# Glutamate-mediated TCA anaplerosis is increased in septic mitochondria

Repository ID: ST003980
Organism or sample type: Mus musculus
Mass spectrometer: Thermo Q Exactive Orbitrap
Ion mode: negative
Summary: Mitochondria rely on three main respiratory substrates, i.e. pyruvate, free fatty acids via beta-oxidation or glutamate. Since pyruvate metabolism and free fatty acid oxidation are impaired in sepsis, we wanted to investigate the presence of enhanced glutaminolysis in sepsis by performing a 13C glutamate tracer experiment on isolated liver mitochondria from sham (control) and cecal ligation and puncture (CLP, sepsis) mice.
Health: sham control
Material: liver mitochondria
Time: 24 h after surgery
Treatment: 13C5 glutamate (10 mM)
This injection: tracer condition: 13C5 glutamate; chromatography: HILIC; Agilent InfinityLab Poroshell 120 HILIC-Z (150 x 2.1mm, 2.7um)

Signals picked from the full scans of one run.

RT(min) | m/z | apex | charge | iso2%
29.02 | 296.224 | 2.1e5 | - | -
29.04 | 285.208 | 9.9e5 | 1 | -
29.04 | 283.138 | 6.9e5 | 1 | -
29.04 | 354.266 | 2.1e5 | - | -
29.05 | 477.396 | 4.5e5 | 1 | -
29.06 | 352.250 | 5.1e5 | 1 | -
29.07 | 149.061 | 3.7e5 | - | -
29.08 | 257.240 | 2.0e6 | - | -
29.08 | 238.146 | 4.9e5 | 1 | -
29.08 | 302.234 | 4.9e5 | - | -
29.08 | 441.371 | 4.9e5 | 1 | -
29.08 | 257.132 | 4.3e5 | - | -
29.08 | 95.952 | 3.9e5 | - | -
29.08 | 287.224 | 3.3e5 | 1 | -
29.08 | 220.147 | 2.2e5 | - | -
29.10 | 255.198 | 5.1e5 | 1 | -
29.11 | 353.282 | 2.3e5 | - | -
29.12 | 257.240 | 1.8e6 | - | -
29.13 | 358.240 | 2.3e6 | 1 | 3
29.13 | 383.256 | 1.8e6 | 1 | -
29.13 | 359.085 | 2.8e5 | - | -
29.13 | 270.208 | 2.3e5 | - | -
29.13 | 311.198 | 2.0e5 | - | -
29.13 | 419.233 | 1.9e5 | - | -
29.14 | 607.507 | 2.8e5 | 1 | -
29.14 | 307.256 | 2.6e5 | - | -
29.15 | 128.108 | 1.7e6 | 1 | -
29.16 | 222.151 | 1.2e6 | 1 | -
29.16 | 315.255 | 1.1e6 | 1 | -
29.16 | 581.367 | 8.7e5 | - | -
29.16 | 407.281 | 3.8e5 | 1 | -
29.16 | 361.250 | 3.2e5 | 1 | -
29.16 | 229.182 | 2.7e5 | - | -
29.16 | 208.135 | 2.5e5 | - | -
29.16 | 243.197 | 2.0e5 | - | -
29.16 | 387.243 | 1.9e5 | - | -
29.16 | 264.198 | 1.9e5 | - | -
29.18 | 506.327 | 2.0e5 | - | -
29.18 | 361.239 | 1.1e6 | 1 | -
29.18 | 415.355 | 3.8e5 | 1 | -
29.18 | 355.309 | 2.4e5 | - | -
29.18 | 415.330 | 2.0e5 | - | -
29.20 | 255.241 | 8.8e5 | - | -
29.20 | 423.324 | 6.9e5 | - | -
29.21 | 522.454 | 2.3e5 | - | -
29.22 | 326.234 | 5.6e5 | 1 | -
29.22 | 272.224 | 2.7e5 | - | -
29.23 | 266.213 | 4.3e5 | 1 | -
29.23 | 387.253 | 3.5e5 | - | -
29.23 | 241.182 | 2.8e5 | - | -
29.23 | 269.213 | 2.3e5 | - | -
29.24 | 365.282 | 2.9e5 | - | -
29.25 | 233.155 | 3.0e6 | - | -
29.25 | 268.192 | 2.0e5 | - | -
29.26 | 251.166 | 3.0e5 | - | -
29.27 | 255.241 | 4.6e5 | - | -
29.27 | 354.266 | 3.4e5 | 1 | -
29.29 | 371.329 | 1.7e6 | 1 | -
29.31 | 210.151 | 3.2e6 | - | -
29.31 | 129.092 | 2.1e5 | - | -
29.32 | 288.219 | 7.8e5 | 1 | -
29.32 | 369.277 | 6.2e5 | 1 | -
29.32 | 309.255 | 2.1e5 | - | -
29.33 | 243.191 | 6.3e5 | 1 | -
29.33 | 399.324 | 4.8e5 | 1 | -
29.35 | 337.287 | 3.6e5 | 1 | -
29.36 | 580.363 | 2.6e6 | - | -
29.37 | 96.960 | 1.9e6 | - | -
29.37 | 347.152 | 1.7e6 | 1 | -
29.37 | 266.149 | 1.1e6 | - | -
29.37 | 79.957 | 4.1e5 | - | -
29.37 | 732.512 | 1.9e5 | - | -
29.39 | 241.182 | 1.9e5 | - | -
29.40 | 302.234 | 2.2e6 | 1 | -
29.40 | 265.156 | 1.1e6 | - | -
29.40 | 297.219 | 6.8e5 | 1 | -
29.40 | 265.159 | 3.3e5 | - | -
29.40 | 375.266 | 3.2e5 | - | -
29.40 | 293.213 | 2.1e5 | - | -
29.43 | 185.155 | 7.5e5 | - | -
29.44 | 309.154 | 7.8e5 | - | -
29.44 | 255.228 | 2.6e5 | - | -
29.44 | 415.319 | 2.2e5 | - | -
29.45 | 299.235 | 3.1e5 | - | -
29.46 | 295.229 | 1.9e5 | - | -
29.47 | 415.355 | 5.5e5 | 1 | -
29.50 | 142.124 | 1.0e6 | 1 | -
29.50 | 346.261 | 8.8e5 | 1 | -
29.50 | 479.387 | 3.6e5 | 1 | -
29.50 | 99.926 | 2.4e5 | - | -
29.51 | 269.213 | 2.7e6 | 1 | -
29.51 | 429.371 | 4.5e5 | 1 | -
29.51 | 108.996 | 1.9e5 | - | -
29.52 | 212.166 | 6.8e5 | - | -
29.52 | 372.255 | 3.8e5 | 1 | -
29.53 | 379.157 | 5.8e5 | 1 | -
29.53 | 183.012 | 3.6e5 | - | -
29.54 | 247.171 | 6.9e5 | 1 | -
29.54 | 300.153 | 4.3e5 | - | -
29.54 | 344.245 | 2.4e5 | - | -
29.55 | 315.255 | 1.5e6 | 1 | -
29.55 | 653.469 | 4.1e5 | 1 | -
29.56 | 418.305 | 7.0e5 | 1 | -
29.56 | 313.239 | 6.1e5 | 1 | -
29.56 | 393.282 | 4.3e5 | 1 | -
29.56 | 392.288 | 2.8e5 | - | -
29.56 | 482.296 | 2.6e5 | 1 | -
29.56 | 459.356 | 2.3e5 | 1 | -
29.57 | 355.309 | 4.7e6 | 1 | -
29.57 | 256.240 | 9.2e5 | 1 | -
29.57 | 197.155 | 8.5e5 | - | -
29.57 | 302.234 | 6.3e5 | 1 | -
29.57 | 515.419 | 4.5e5 | 1 | -
29.57 | 401.315 | 2.2e5 | - | -
29.57 | 582.461 | 2.0e5 | 1 | -
29.60 | 311.224 | 3.4e5 | 1 | -
29.60 | 371.293 | 2.0e5 | - | -
29.61 | 297.164 | 2.9e5 | - | -
29.62 | 369.277 | 1.1e6 | 1 | -
29.62 | 333.256 | 3.9e5 | 1 | -
29.62 | 297.147 | 3.0e5 | - | -
29.62 | 317.213 | 2.5e5 | 1 | -
29.62 | 268.193 | 2.0e5 | - | -
29.63 | 267.197 | 1.7e6 | 1 | -
29.63 | 401.340 | 1.2e6 | 1 | -
29.63 | 277.182 | 3.4e5 | 1 | -
29.65 | 299.224 | 5.5e5 | - | -
29.65 | 324.255 | 2.1e5 | - | -
29.66 | 291.197 | 4.7e5 | 1 | -
29.67 | 185.155 | 2.1e6 | 1 | -
29.68 | 458.406 | 4.9e5 | - | -
29.71 | 266.213 | 4.2e6 | - | -
29.71 | 457.402 | 1.5e6 | - | -
29.74 | 267.217 | 7.3e5 | - | -
29.74 | 265.229 | 2.1e5 | - | -
29.74 | 352.250 | 2.1e5 | - | -
29.74 | 257.241 | 2.1e5 | - | -
29.74 | 299.271 | 2.0e5 | - | -
29.75 | 348.240 | 2.2e5 | - | -
29.75 | 417.277 | 2.1e5 | - | -
29.76 | 311.169 | 4.0e6 | - | -
29.78 | 271.229 | 2.5e6 | 1 | -
29.78 | 359.256 | 7.6e5 | 1 | -
29.78 | 299.235 | 4.2e5 | 1 | -
29.78 | 353.282 | 2.6e5 | - | -
29.78 | 212.072 | 2.4e5 | - | -
29.79 | 243.197 | 2.7e6 | 1 | -
29.80 | 414.303 | 6.6e5 | - | -
29.80 | 429.371 | 2.7e5 | 1 | -
29.80 | 397.276 | 1.9e5 | - | -
29.81 | 221.155 | 1.8e6 | 1 | -
29.81 | 483.313 | 3.3e5 | 1 | -
29.81 | 257.241 | 2.0e5 | - | -
29.82 | 554.348 | 3.1e6 | 1 | 6
29.82 | 389.282 | 2.6e5 | 1 | -
29.82 | 617.274 | 3.4e5 | 1 | -
29.82 | 349.166 | 2.9e5 | - | -
29.83 | 389.292 | 1.6e6 | 1 | -
29.83 | 319.229 | 2.7e5 | - | -
29.85 | 346.261 | 4.2e5 | - | -
29.85 | 508.414 | 1.9e5 | - | -
29.86 | 210.151 | 4.2e6 | - | -
29.86 | 293.213 | 5.5e5 | 1 | -
29.86 | 365.282 | 2.3e5 | 1 | -
29.87 | 425.303 | 1.2e6 | 1 | -
29.89 | 542.254 | 5.1e5 | 1 | -
29.89 | 415.319 | 3.3e5 | - | -
29.89 | 323.235 | 2.8e5 | 1 | -
29.89 | 401.259 | 2.7e5 | - | -
29.90 | 279.146 | 2.7e5 | - | -
29.90 | 376.262 | 2.6e5 | 1 | -
29.91 | 279.164 | 6.5e5 | 1 | -
29.91 | 287.224 | 4.4e5 | 1 | -
29.93 | 505.259 | 1.5e6 | 1 | 5
29.93 | 257.155 | 2.4e5 | - | -
29.94 | 295.229 | 2.6e6 | 1 | -
29.94 | 268.229 | 5.1e5 | 1 | -
29.94 | 278.225 | 4.3e5 | 1 | -
29.95 | 328.250 | 4.8e5 | 1 | -
29.95 | 359.256 | 3.9e5 | 1 | -
29.96 | 232.171 | 3.5e5 | 1 | -
29.96 | 355.297 | 2.0e5 | - | -
29.97 | 529.259 | 9.8e5 | 1 | -
29.97 | 428.209 | 2.1e5 | 1 | -
29.98 | 417.335 | 4.5e5 | 1 | -
30.00 | 393.350 | 3.3e5 | - | -
30.01 | 199.171 | 2.3e6 | 1 | -
30.01 | 323.169 | 9.2e5 | 1 | -
30.01 | 275.169 | 2.0e5 | - | -
30.02 | 311.179 | 9.5e5 | - | -
30.03 | 343.229 | 5.4e5 | 1 | -
30.03 | 806.499 | 2.3e5 | 1 | -
30.04 | 325.287 | 2.9e5 | - | -
30.04 | 643.444 | 2.9e5 | 1 | -
30.05 | 183.012 | 7.8e5 | 1 | -
30.05 | 77.794 | 3.0e5 | - | -
30.06 | 393.173 | 2.1e6 | 1 | 5
30.06 | 143.108 | 4.4e5 | - | -
30.06 | 277.185 | 4.2e5 | 1 | -
30.06 | 243.197 | 3.8e5 | - | -
30.06 | 385.308 | 3.6e5 | 1 | -
30.06 | 126.101 | 2.9e5 | - | -
30.06 | 323.200 | 2.3e5 | - | -
30.07 | 481.259 | 2.7e6 | 1 | 5
30.07 | 203.129 | 9.6e5 | - | -
30.07 | 284.224 | 3.1e5 | 1 | -
30.08 | 347.245 | 5.6e5 | 1 | -
30.09 | 125.097 | 3.0e6 | - | -
30.09 | 311.162 | 9.8e5 | - | -
30.09 | 198.150 | 2.1e5 | - | -
30.13 | 283.265 | 4.6e6 | - | -
30.13 | 469.439 | 4.3e5 | 1 | -
30.13 | 481.314 | 3.7e5 | - | -
30.13 | 391.310 | 3.6e5 | 1 | 39
30.13 | 417.323 | 3.2e5 | 1 | -
30.14 | 443.387 | 3.0e5 | - | -
30.14 | 362.246 | 2.0e5 | - | -
30.16 | 271.229 | 1.3e6 | 1 | -
30.16 | 283.229 | 5.5e5 | 1 | -
30.16 | 311.181 | 4.7e5 | - | -
30.17 | 257.241 | 1.9e5 | - | -
30.17 | 397.228 | 2.7e6 | 1 | 5
30.17 | 269.207 | 1.8e6 | 1 | 4
30.17 | 391.263 | 1.8e6 | 1 | -
30.17 | 319.229 | 4.0e5 | - | -
30.17 | 371.293 | 3.4e5 | 1 | -
30.17 | 184.135 | 1.9e5 | - | -
30.18 | 369.277 | 7.5e5 | 1 | -
30.19 | 247.171 | 3.0e5 | - | -
30.19 | 212.071 | 2.2e5 | - | -
30.19 | 443.339 | 2.1e5 | - | -
30.20 | 402.278 | 3.3e5 | 1 | -
30.21 | 611.527 | 2.1e5 | - | -
30.22 | 393.260 | 5.6e5 | 1 | -
30.22 | 401.292 | 3.4e5 | - | -
30.23 | 313.239 | 7.4e5 | 1 | -
30.23 | 250.182 | 5.2e5 | 1 | -
30.24 | 478.295 | 2.8e6 | 1 | -
30.24 | 480.311 | 1.5e6 | - | -
30.25 | 429.371 | 1.9e5 | - | -
30.26 | 223.171 | 2.8e6 | 1 | -
30.26 | 441.254 | 1.2e6 | 1 | -
30.26 | 317.213 | 2.0e5 | - | -
30.27 | 210.150 | 3.8e6 | - | -
30.27 | 481.403 | 1.9e5 | 1 | -
30.28 | 293.213 | 1.9e6 | 1 | -
30.28 | 465.335 | 2.0e5 | - | -
30.29 | 250.146 | 3.5e6 | - | -
30.29 | 337.287 | 6.9e5 | 1 | -
30.31 | 415.355 | 3.1e6 | 1 | 4
30.31 | 389.078 | 2.0e5 | - | -
30.32 | 574.453 | 1.2e6 | 1 | 8
30.32 | 421.228 | 9.1e5 | 1 | -
30.32 | 291.201 | 3.8e5 | 1 | -
30.32 | 526.461 | 3.6e5 | - | -
30.32 | 399.324 | 3.2e5 | 1 | -
30.32 | 341.128 | 3.1e5 | - | -
30.33 | 643.289 | 1.2e6 | 1 | 9
30.33 | 485.280 | 7.8e5 | 1 | -
30.33 | 701.292 | 7.6e5 | 1 | -
30.33 | 281.107 | 2.7e5 | - | -
30.33 | 327.192 | 2.5e5 | - | -
30.33 | 263.166 | 2.0e5 | - | -
30.34 | 271.229 | 1.2e6 | 1 | -
30.35 | 493.402 | 2.0e5 | - | -
30.36 | 338.271 | 4.4e5 | 1 | -
30.36 | 397.356 | 2.9e5 | 1 | -
30.36 | 246.151 | 2.1e5 | - | -
30.36 | 433.333 | 2.0e5 | - | -
30.36 | 263.214 | 2.0e5 | - | -
30.37 | 269.213 | 3.8e6 | 1 | -
30.37 | 413.376 | 2.0e6 | 1 | 4
30.37 | 520.270 | 4.2e5 | 1 | -
30.37 | 457.377 | 3.3e5 | - | -
30.37 | 315.255 | 2.7e5 | - | -
30.37 | 359.256 | 2.0e5 | - | -
30.39 | 529.307 | 3.5e5 | - | -
30.39 | 457.237 | 2.0e5 | - | -
30.40 | 566.252 | 4.9e5 | 1 | -
30.40 | 590.251 | 3.0e5 | 1 | -
30.40 | 152.996 | 2.4e5 | - | -
30.41 | 430.366 | 5.6e5 | 1 | -
30.41 | 496.413 | 2.8e5 | 1 | -
30.41 | 428.351 | 2.4e5 | 1 | -
30.42 | 370.345 | 5.8e5 | 1 | -
30.42 | 425.376 | 4.0e5 | 1 | -
30.42 | 312.219 | 3.4e5 | 1 | -
30.42 | 425.308 | 2.9e5 | 1 | -
30.43 | 257.213 | 4.6e5 | 1 | -
30.44 | 337.185 | 6.1e5 | - | -
30.44 | 589.277 | 3.7e5 | 1 | -
30.45 | 395.260 | 4.6e5 | 1 | -
30.46 | 531.274 | 4.2e6 | 1 | 4
30.46 | 281.174 | 6.8e5 | - | -
30.46 | 429.335 | 2.9e5 | - | -
30.46 | 473.397 | 5.3e5 | - | -
30.46 | 416.327 | 4.2e5 | - | -
30.46 | 637.277 | 4.1e5 | 1 | -
30.46 | 327.234 | 2.6e5 | - | -
30.46 | 463.308 | 2.3e5 | - | -
30.47 | 362.256 | 2.5e6 | 1 | -
30.47 | 213.187 | 6.9e5 | - | -
30.47 | 391.273 | 4.1e5 | 1 | -
30.47 | 338.211 | 2.3e5 | - | -
30.47 | 502.413 | 1.9e5 | - | -
30.48 | 95.952 | 4.2e5 | - | -
30.49 | 371.293 | 3.7e5 | - | -
30.50 | 165.041 | 1.2e6 | - | -
30.50 | 149.010 | 5.3e5 | - | -
30.50 | 455.423 | 5.2e5 | 1 | -
30.50 | 183.012 | 3.9e5 | - | -
30.51 | 297.244 | 1.9e6 | 1 | -
30.51 | 432.223 | 1.0e6 | 1 | -
30.51 | 407.189 | 9.6e5 | 1 | -
30.51 | 346.251 | 8.5e5 | 1 | -
30.51 | 589.391 | 4.1e5 | 1 | -
30.51 | 281.257 | 3.5e5 | - | -
30.51 | 657.459 | 3.3e5 | - | -
30.51 | 265.182 | 3.1e5 | - | -
30.51 | 881.460 | 2.7e5 | 1 | -
30.51 | 81.298 | 2.0e5 | - | -
30.52 | 281.240 | 9.1e5 | 1 | -
30.52 | 321.221 | 6.9e5 | 1 | -
30.53 | 584.491 | 2.7e5 | - | -
30.54 | 886.549 | 4.8e5 | - | -
30.55 | 637.542 | 4.6e5 | 1 | -
30.55 | 338.271 | 4.5e5 | 1 | -
30.55 | 397.356 | 3.8e5 | 1 | 23
30.55 | 495.274 | 3.6e5 | - | -
30.55 | 449.353 | 2.7e5 | - | -
30.55 | 409.345 | 2.2e5 | - | -
30.57 | 413.376 | 3.5e6 | 1 | 3
30.57 | 478.403 | 3.5e5 | 1 | -
30.57 | 514.380 | 3.3e5 | - | -
30.57 | 130.944 | 3.2e5 | - | -
30.57 | 433.333 | 2.5e5 | - | -
30.57 | 457.377 | 2.4e5 | - | -
30.57 | 205.156 | 2.4e5 | - | -
30.58 | 271.229 | 2.0e6 | 1 | -
30.58 | 538.424 | 4.1e5 | 1 | -
30.58 | 695.631 | 2.5e5 | 1 | -
30.59 | 353.175 | 1.1e6 | 1 | 11
30.59 | 212.073 | 2.8e5 | - | -
30.60 | 645.305 | 3.2e5 | 1 | -
30.61 | 585.487 | 9.5e5 | - | -
30.61 | 445.256 | 4.8e5 | 1 | -
30.61 | 559.337 | 2.3e5 | - | -
30.61 | 335.258 | 2.2e5 | - | -
30.62 | 237.187 | 9.6e5 | 1 | -
30.62 | 100.934 | 2.9e5 | - | -
30.63 | 563.506 | 3.4e6 | 1 | 8
30.63 | 70.314 | 3.9e5 | - | -
30.63 | 282.245 | 3.6e5 | - | -
30.63 | 776.580 | 2.4e5 | - | -
30.63 | 812.532 | 2.2e5 | - | -
30.63 | 317.226 | 2.1e5 | 1 | -
30.64 | 367.245 | 2.9e5 | - | -
30.64 | 281.263 | 2.9e5 | - | -
30.65 | 566.481 | 7.7e5 | 1 | -
30.65 | 281.235 | 2.3e5 | - | -
30.65 | 366.227 | 2.1e5 | - | -
30.65 | 1038.801 | 1.9e5 | - | -
30.66 | 344.245 | 1.9e6 | 1 | -
30.66 | 284.224 | 1.3e6 | 1 | -
30.66 | 281.257 | 1.2e6 | 1 | -
30.66 | 885.545 | 9.1e5 | - | -
30.66 | 586.491 | 3.7e5 | - | -
30.66 | 168.176 | 3.0e5 | - | -
30.66 | 747.517 | 3.0e5 | - | -
30.66 | 443.387 | 2.8e5 | 1 | -
30.66 | 628.543 | 2.6e5 | - | -
30.67 | 115.921 | 1.5e6 | - | -
30.67 | 481.332 | 2.7e5 | - | -
30.67 | 508.351 | 1.9e5 | - | -
30.68 | 272.224 | 1.3e6 | 1 | -
30.68 | 319.229 | 6.0e5 | 1 | -
30.68 | 281.265 | 3.3e5 | - | -
30.68 | 429.335 | 2.9e5 | - | -
30.68 | 281.232 | 2.6e5 | - | -
30.68 | 349.237 | 2.1e5 | - | -
30.69 | 621.306 | 3.6e6 | 1 | 6
30.69 | 613.524 | 1.7e6 | 1 | -
30.69 | 727.609 | 6.8e5 | 1 | 16
30.69 | 627.540 | 6.5e5 | - | -
30.69 | 281.260 | 5.2e5 | - | -
30.69 | 861.546 | 2.2e5 | - | -
30.70 | 344.281 | 2.8e5 | - | -
30.71 | 683.387 | 2.1e5 | 1 | -
30.72 | 295.229 | 3.8e6 | 1 | -
30.73 | 557.290 | 1.4e6 | 1 | -
30.73 | 143.108 | 4.2e5 | - | -
30.74 | 569.480 | 3.6e6 | 1 | 7
30.74 | 125.097 | 3.3e6 | 1 | -
30.74 | 203.129 | 1.1e6 | 1 | -
30.74 | 347.245 | 8.8e5 | 1 | -
30.74 | 323.200 | 7.2e5 | 1 | 37
30.75 | 343.229 | 3.7e5 | - | -
30.75 | 546.285 | 2.2e5 | 1 | -
30.77 | 483.274 | 5.0e5 | 1 | -
30.77 | 338.315 | 3.9e5 | - | -
